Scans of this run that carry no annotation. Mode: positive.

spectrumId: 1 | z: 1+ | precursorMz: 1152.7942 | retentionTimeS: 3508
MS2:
{249.108, 4%}
{308.741, 5%}
{328.129, 6%}
{331.363, 6%}
{357.868, 3%}
{372.141, 10%}
{395.091, 4%}
{460.930, 5%}
{538.843, 4%}
{550.685, 7%}
{560.901, 4%}
{605.941, 5%}
{630.430, 4%}
{631.415, 5%}
{646.060, 7%}
{667.071, 100%}
{698.619, 5%}
{709.521, 11%}
{778.075, 3%}
{811.046, 7%}
{852.049, 8%}
{926.216, 5%}
{940.549, 3%}
{982.185, 14%}
{991.075, 10%}
{995.676, 4%}
{1004.582, 5%}
{1027.242, 14%}
{1041.633, 8%}
{1052.007, 7%}
{1067.750, 3%}
{1085.091, 4%}
{1109.149, 5%}
{1114.594, 4%}
{1122.384, 4%}
{1135.016, 37%}
END

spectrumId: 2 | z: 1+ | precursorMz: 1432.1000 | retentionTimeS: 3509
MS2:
{308.220, 2%}
{364.450, 15%}
{366.422, 2%}
{391.447, 32%}
{392.390, 9%}
{462.463, 4%}
{463.694, 2%}
{464.508, 6%}
{539.756, 3%}
{561.922, 9%}
{562.855, 10%}
{563.762, 5%}
{587.801, 9%}
{588.894, 24%}
{589.803, 7%}
{665.520, 2%}
{701.221, 4%}
{702.728, 33%}
{703.740, 72%}
{704.761, 46%}
{710.893, 3%}
{712.782, 5%}
{728.915, 77%}
{729.858, 100%}
{730.795, 73%}
{951.415, 16%}
{952.165, 31%}
{953.163, 33%}
{953.869, 3%}
{1273.631, 4%}
{1290.417, 3%}
{1291.446, 8%}
{1297.178, 3%}
{1376.395, 2%}
{1384.281, 7%}
{1403.519, 4%}
END

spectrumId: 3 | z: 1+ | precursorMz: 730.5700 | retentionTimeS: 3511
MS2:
{340.407, 23%}
{341.394, 8%}
{390.421, 79%}
{391.419, 100%}
{392.420, 31%}
{711.797, 24%}
{712.776, 16%}
END

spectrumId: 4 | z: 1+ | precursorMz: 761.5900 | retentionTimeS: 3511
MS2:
{184.200, 100%}
{185.221, 18%}
{186.204, 3%}
{703.308, 5%}
{703.924, 18%}
{743.908, 5%}
END

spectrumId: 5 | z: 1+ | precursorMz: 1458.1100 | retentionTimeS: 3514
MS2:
{339.419, 11%}
{341.347, 4%}
{390.429, 39%}
{392.468, 6%}
{462.550, 2%}
{463.509, 2%}
{587.690, 14%}
{588.855, 15%}
{589.664, 8%}
{711.734, 7%}
{712.687, 5%}
{728.750, 67%}
{729.787, 100%}
{730.793, 46%}
{754.637, 3%}
{977.062, 12%}
{978.079, 22%}
{979.182, 30%}
END

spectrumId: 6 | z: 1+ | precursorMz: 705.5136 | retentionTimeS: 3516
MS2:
{184.095, 51%}
{184.968, 4%}
{340.418, 26%}
{341.356, 25%}
{342.351, 17%}
{364.403, 42%}
{365.365, 97%}
{366.389, 100%}
{367.375, 44%}
{368.398, 11%}
{392.422, 5%}
{393.469, 9%}
{395.403, 6%}
{563.817, 13%}
{564.728, 87%}
{565.719, 77%}
{566.557, 2%}
{645.901, 2%}
{646.803, 3%}
{647.837, 7%}
{648.656, 2%}
{649.683, 16%}
{650.637, 12%}
{661.611, 17%}
{662.966, 3%}
{663.928, 2%}
{687.064, 5%}
{687.719, 50%}
{688.770, 32%}
{689.690, 2%}
END

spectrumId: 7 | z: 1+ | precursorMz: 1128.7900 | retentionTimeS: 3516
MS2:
{230.931, 14%}
{343.229, 24%}
{445.400, 16%}
{463.727, 14%}
{486.735, 41%}
{500.538, 37%}
{504.674, 28%}
{515.484, 25%}
{522.402, 22%}
{594.712, 34%}
{604.877, 21%}
{641.923, 13%}
{642.858, 15%}
{665.481, 50%}
{726.120, 17%}
{759.979, 53%}
{769.695, 14%}
{802.995, 27%}
{803.973, 25%}
{938.132, 15%}
{940.049, 14%}
{949.016, 56%}
{967.211, 18%}
{971.187, 13%}
{976.969, 29%}
{1005.245, 34%}
{1006.238, 17%}
{1021.073, 20%}
{1038.669, 35%}
{1040.841, 36%}
{1051.161, 12%}
{1056.822, 24%}
{1059.927, 21%}
{1097.164, 19%}
{1104.779, 21%}
{1111.172, 100%}
END

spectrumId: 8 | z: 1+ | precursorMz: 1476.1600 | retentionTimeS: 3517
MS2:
{553.164, 8%}
{562.831, 5%}
{563.955, 7%}
{564.557, 8%}
{605.708, 5%}
{607.815, 9%}
{629.869, 27%}
{630.932, 72%}
{631.850, 49%}
{632.794, 33%}
{705.017, 14%}
{705.805, 11%}
{730.845, 14%}
{732.958, 5%}
{746.886, 7%}
{748.108, 33%}
{748.924, 24%}
{751.067, 5%}
{760.926, 6%}
{771.686, 63%}
{773.074, 46%}
{774.066, 34%}
{774.901, 23%}
{913.778, 6%}
{922.014, 8%}
{994.985, 5%}
{996.172, 5%}
{1030.494, 7%}
{1245.347, 12%}
{1312.165, 5%}
{1403.090, 5%}
{1419.252, 9%}
{1442.648, 100%}
{1451.834, 9%}
{1458.652, 11%}
{1463.096, 5%}
END

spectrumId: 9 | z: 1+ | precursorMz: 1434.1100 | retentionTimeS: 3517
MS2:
{341.417, 19%}
{390.476, 50%}
{391.434, 49%}
{463.656, 5%}
{470.720, 5%}
{562.728, 6%}
{563.856, 26%}
{564.882, 22%}
{565.958, 20%}
{587.833, 5%}
{588.887, 14%}
{589.865, 7%}
{590.999, 5%}
{591.818, 18%}
{702.901, 15%}
{703.957, 49%}
{704.818, 84%}
{705.866, 61%}
{706.948, 27%}
{711.860, 7%}
{713.927, 10%}
{728.910, 25%}
{729.799, 90%}
{730.916, 100%}
{731.902, 75%}
{732.895, 46%}
{951.929, 14%}
{953.164, 27%}
{954.157, 16%}
{955.144, 28%}
{981.286, 4%}
{1097.695, 4%}
{1245.171, 4%}
{1374.406, 6%}
{1376.179, 6%}
{1417.168, 5%}
END

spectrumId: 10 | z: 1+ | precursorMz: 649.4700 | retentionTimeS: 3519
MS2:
{536.554, 4%}
{537.565, 9%}
{591.684, 3%}
{592.658, 38%}
{593.607, 100%}
{594.324, 5%}
{630.864, 12%}
{631.838, 6%}
END

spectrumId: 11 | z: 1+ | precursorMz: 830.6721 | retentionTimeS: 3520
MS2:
{184.107, 10%}
{246.152, 4%}
{492.539, 3%}
{575.802, 6%}
{644.757, 2%}
{645.863, 17%}
{668.905, 5%}
{689.765, 100%}
{690.541, 3%}
{729.845, 5%}
{770.878, 3%}
{771.739, 2%}
{772.894, 13%}
{812.884, 11%}
END

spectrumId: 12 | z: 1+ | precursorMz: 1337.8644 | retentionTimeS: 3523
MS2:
{366.265, 8%}
{406.485, 3%}
{472.740, 5%}
{566.839, 18%}
{567.847, 4%}
{571.607, 9%}
{582.584, 4%}
{606.495, 4%}
{620.799, 9%}
{646.023, 4%}
{648.926, 4%}
{699.461, 4%}
{710.560, 6%}
{728.725, 9%}
{733.647, 14%}
{766.735, 4%}
{768.910, 8%}
{770.934, 32%}
{771.944, 29%}
{772.868, 100%}
{773.785, 18%}
{862.065, 3%}
{912.897, 6%}
{915.496, 3%}
{971.870, 17%}
{1048.833, 5%}
{1103.490, 3%}
{1117.230, 9%}
{1132.129, 6%}
{1133.086, 12%}
{1134.248, 8%}
{1153.570, 9%}
{1176.407, 5%}
{1215.425, 3%}
{1244.746, 5%}
{1319.264, 12%}
END

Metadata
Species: Homo sapiens
Instrument: LTQ Orbitrap Velos
Method: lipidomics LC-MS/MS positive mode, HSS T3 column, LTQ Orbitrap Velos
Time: 48 h
Treatment: mock infection
Material: primary human airway epithelial cells
Project: Primary human airway epithelial cells lipidome response to an icMERS coronavirus MHAE003
Repository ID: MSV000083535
